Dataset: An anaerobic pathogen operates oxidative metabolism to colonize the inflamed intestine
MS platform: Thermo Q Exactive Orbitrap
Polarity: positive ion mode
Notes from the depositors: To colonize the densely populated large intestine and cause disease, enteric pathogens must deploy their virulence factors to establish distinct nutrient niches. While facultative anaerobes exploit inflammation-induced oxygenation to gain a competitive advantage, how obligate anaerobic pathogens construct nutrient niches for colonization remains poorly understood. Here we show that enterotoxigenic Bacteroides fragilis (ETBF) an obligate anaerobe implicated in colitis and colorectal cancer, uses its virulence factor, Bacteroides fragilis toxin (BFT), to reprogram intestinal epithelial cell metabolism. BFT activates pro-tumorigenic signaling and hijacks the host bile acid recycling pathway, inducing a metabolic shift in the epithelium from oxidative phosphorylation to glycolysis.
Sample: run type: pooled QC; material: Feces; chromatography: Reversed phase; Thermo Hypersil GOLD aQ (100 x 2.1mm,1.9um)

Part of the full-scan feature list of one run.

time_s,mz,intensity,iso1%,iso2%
480,481.1618,1.2e6,-,-
482,319.1265,1.3e6,-,-
482,316.2231,1.1e6,-,-
482,472.2808,7.6e5,-,-
482,535.1448,5.1e5,30,-
483,332.2179,6.0e5,17,-
485,502.3237,3.3e5,-,-
486,302.2075,2.1e6,14,-
486,586.3197,1.5e6,54,-
486,211.1330,5.4e5,-,-
488,581.3131,2.7e6,57,-
488,279.1704,1.8e6,16,-
488,373.2446,6.1e5,-,-
488,514.2908,3.5e5,34,14
488,600.2918,3.5e5,29,-
489,118.0862,1.9e6,-,-
489,442.2702,8.0e5,26,-
489,80.0498,3.4e5,-,-
491,423.1983,6.8e5,20,-
491,520.3330,3.6e5,-,-
492,266.1385,4.5e5,-,-
494,279.1704,8.9e5,-,-
494,365.1709,7.3e5,-,-
494,360.2129,3.3e5,-,-
495,226.1439,1.5e6,-,-
495,344.2544,4.3e5,-,-
495,316.2231,3.8e5,-,-
495,346.2336,3.7e5,-,-
497,416.2505,1.2e6,-,-
497,222.0762,1.1e6,-,-
497,90.5262,5.3e5,-,-
497,134.0812,4.9e5,-,-
497,316.6920,4.3e5,39,-
497,195.0654,4.3e5,-,-
498,118.0862,1.9e6,-,-
498,374.2285,7.4e5,-,-
498,395.1815,5.9e5,-,-
498,417.2347,5.0e5,-,-
500,162.0550,6.8e5,-,-
500,359.2288,5.2e5,-,-
